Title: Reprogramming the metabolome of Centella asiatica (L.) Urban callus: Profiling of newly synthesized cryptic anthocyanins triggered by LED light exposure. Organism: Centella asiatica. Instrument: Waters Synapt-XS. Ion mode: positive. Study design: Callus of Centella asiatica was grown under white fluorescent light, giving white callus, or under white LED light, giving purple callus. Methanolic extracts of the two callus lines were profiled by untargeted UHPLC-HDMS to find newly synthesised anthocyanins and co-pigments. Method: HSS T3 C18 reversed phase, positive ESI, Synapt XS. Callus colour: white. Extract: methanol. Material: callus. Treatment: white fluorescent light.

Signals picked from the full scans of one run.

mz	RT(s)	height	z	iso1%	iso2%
396.185	428	4.4e2	1	24	-
171.129	428	2.7e2	-	-	-
386.140	428	2.5e2	-	-	-
260.174	428	2.5e2	-	-	-
251.162	428	5.6e2	-	-	-
326.123	428	5.1e2	-	-	-
261.153	428	4.0e2	-	-	-
291.111	429	2.2e2	-	-	-
199.105	430	5.2e2	-	-	-
403.230	430	2.4e2	-	-	-
293.183	430	4.4e2	-	-	-
449.179	430	3.6e2	-	-	-
227.158	430	3.6e2	-	-	-
427.237	431	7.1e2	-	-	-
517.203	431	2.8e2	-	-	-
316.206	431	2.3e2	-	-	-
359.126	431	2.7e2	-	-	-
280.120	431	2.3e2	-	-	-
392.151	431	2.6e2	-	-	-
386.145	431	2.4e2	-	-	-
276.158	431	6.2e2	-	-	-
560.270	431	4.8e2	-	-	-
448.179	431	3.8e2	-	-	-
355.234	432	2.2e2	-	-	-
355.226	432	2.1e2	-	-	-
386.138	433	3.6e2	-	-	-
433.213	433	3.3e2	-	-	-
354.316	433	2.2e2	-	-	-
191.011	433	2.2e2	-	-	-
626.241	433	2.1e2	1	32	-
362.185	433	4.2e2	-	-	-
171.164	433	2.4e2	-	-	-
158.975	433	2.3e2	-	-	-
314.096	434	4.4e2	-	-	-
163.054	434	3.5e2	-	-	-
195.083	434	2.1e2	-	-	-
224.147	434	2.4e2	-	-	-
144.093	434	3.0e2	-	-	-
230.138	434	2.6e2	-	-	-
397.110	434	2.5e2	-	-	-
144.096	434	3.4e2	-	-	-
330.231	434	2.4e2	-	-	-
396.178	435	2.6e2	-	-	-
560.261	435	4.9e2	-	-	-
397.107	435	2.3e2	-	-	-
619.316	435	2.2e2	-	-	-
211.127	436	4.3e2	-	-	-
499.187	436	2.8e2	-	-	-
237.144	436	3.4e2	-	-	-
619.297	436	2.9e2	-	-	-
277.143	436	4.5e2	-	-	-
336.617	436	2.2e2	-	-	-
217.173	437	6.6e2	-	-	-
402.154	437	2.2e2	-	-	-
396.186	437	4.6e2	1	27	-
338.153	437	3.0e2	-	-	-
499.179	437	2.9e2	-	-	-
339.196	438	6.8e2	-	-	-
171.164	438	2.5e2	-	-	-
352.235	438	2.5e2	-	-	-
167.132	438	7.2e2	-	-	-
316.213	438	3.6e2	-	-	-
300.115	439	3.7e2	-	-	-
181.066	439	3.0e2	-	-	-
354.315	439	2.8e2	-	-	-
375.160	439	2.2e2	-	-	-
499.187	439	4.8e2	-	-	-
407.180	439	3.2e2	-	-	-
351.197	439	7.9e2	1	30	-
499.192	439	5.8e2	1	30	12
439.173	439	2.3e2	-	-	-
441.141	440	6.0e2	-	-	-
298.201	440	2.2e2	-	-	-
391.238	440	2.3e2	-	-	-
177.071	441	3.7e2	-	-	-
466.192	441	2.3e2	-	-	-
302.179	442	3.1e2	-	-	-
341.119	442	7.1e2	-	-	-
348.103	442	3.0e2	-	-	-
439.147	442	2.4e2	1	36	-
459.251	442	2.4e2	-	-	-
289.073	442	2.2e2	-	-	-
439.139	442	2.5e2	1	29	-
786.237	442	2.4e2	-	-	-
195.082	442	3.5e2	-	-	-
459.244	442	3.1e2	-	-	-
317.129	443	5.0e2	-	-	-
249.081	443	3.8e2	-	-	-
317.134	443	3.6e2	-	-	-
375.124	443	3.4e2	-	-	-
479.198	443	2.2e2	-	-	-
194.138	443	2.2e2	-	-	-
224.148	443	3.2e2	-	-	-
265.178	444	2.2e2	-	-	-
422.239	445	2.6e2	-	-	-
358.192	445	2.5e2	-	-	-
272.131	445	2.1e2	-	-	-
288.082	446	3.9e2	-	-	-
467.163	446	2.1e2	-	-	-
210.133	446	2.7e2	-	-	-
332.171	446	2.2e2	-	-	-
223.118	447	3.8e2	-	-	-
425.178	447	3.4e2	1	37	-
223.114	447	2.9e2	-	-	-
420.224	447	6.4e2	-	-	-
258.591	447	3.1e2	-	-	-
337.120	447	2.1e2	-	-	-
181.066	447	2.6e2	-	-	-
205.107	447	2.5e2	-	-	-
298.201	448	3.8e2	-	-	-
731.242	448	4.3e2	1	40	-
330.195	449	3.8e2	-	-	-
186.073	449	3.2e2	-	-	-
305.089	449	2.3e2	-	-	-
375.155	449	2.2e2	-	-	-
555.234	449	2.8e2	-	-	-
354.233	449	2.6e2	-	-	-
281.107	449	3.3e2	-	-	-
375.162	449	2.1e2	-	-	-
555.217	450	2.9e2	-	-	-
275.102	450	2.2e2	-	-	-
441.140	450	6.3e2	1	28	-
217.174	451	6.5e2	-	-	-
379.158	451	4.8e2	-	-	-
231.070	451	3.2e2	-	-	-
586.207	451	2.2e2	-	-	-
209.147	452	4.1e2	-	-	-
227.159	452	5.4e2	-	-	-
417.110	452	3.9e2	-	-	-
475.231	452	3.2e2	1	29	-
507.210	452	3.3e2	1	38	-
303.180	453	4.8e2	-	-	-
346.139	453	4.2e2	2	45	-
356.133	453	3.8e2	-	-	-
287.149	453	2.4e2	-	-	-
585.345	453	3.0e2	-	-	-
668.183	453	2.4e2	-	-	-
187.144	454	2.3e2	-	-	-
247.186	454	2.5e2	-	-	-
147.057	454	6.3e2	-	-	-
413.104	454	3.6e2	-	-	-
1069.301	455	5.7e2	-	-	-
441.272	455	4.0e2	-	-	-
426.224	455	3.5e2	-	-	-
287.077	455	3.5e2	-	-	-
509.221	455	3.0e2	1	47	-
1070.275	455	2.4e2	-	-	-
431.250	455	3.8e2	1	35	-
389.139	455	2.8e2	-	-	-
247.190	455	2.6e2	-	-	-
384.179	456	3.0e2	-	-	-
263.159	456	2.1e2	-	-	-
641.191	456	6.3e2	-	-	-
384.184	456	4.0e2	-	-	-
232.133	456	3.4e2	-	-	-
149.088	456	3.1e2	-	-	-
697.221	456	3.0e2	1	36	-
167.133	456	2.5e2	-	-	-
301.145	457	3.0e2	-	-	-
362.224	457	6.9e2	1	22	-
697.233	457	2.4e2	-	-	-
287.149	457	2.6e2	-	-	-
214.107	458	2.2e2	-	-	-
160.057	458	7.8e2	-	-	-
363.102	458	5.2e2	-	-	-
638.210	458	4.2e2	1	38	26
1069.287	458	6.5e2	-	-	-
385.151	458	4.4e2	-	-	-
345.177	458	3.7e2	-	-	-
748.236	458	2.8e2	-	-	-
403.098	458	2.7e2	-	-	-
345.171	458	2.6e2	-	-	-
354.314	458	2.3e2	-	-	-
328.245	458	2.4e2	-	-	-
748.250	459	4.0e2	-	-	-
1069.313	459	6.3e2	1	54	24
213.141	459	2.2e2	-	-	-
376.195	459	2.6e2	-	-	-
330.180	459	2.2e2	-	-	-
1070.334	459	3.3e2	-	-	-
1069.288	460	5.2e2	1	66	25
376.192	460	2.7e2	-	-	-
261.143	460	2.2e2	-	-	-
227.195	460	2.2e2	-	-	-
305.093	461	6.6e2	1	21	-
642.215	461	5.2e2	1	40	-
627.210	461	3.6e2	1	42	-
358.192	461	2.4e2	-	-	-
241.175	461	2.2e2	-	-	-
330.194	461	5.6e2	-	-	-
378.246	462	4.6e2	-	-	-
211.162	462	5.4e2	-	-	-
387.209	462	7.4e2	-	-	-
531.205	462	2.7e2	-	-	-
391.239	462	2.2e2	-	-	-
261.146	463	3.9e2	-	-	-
403.099	463	3.4e2	-	-	-
325.180	463	3.1e2	-	-	-
400.230	463	2.3e2	-	-	-
441.141	463	3.1e2	-	-	-
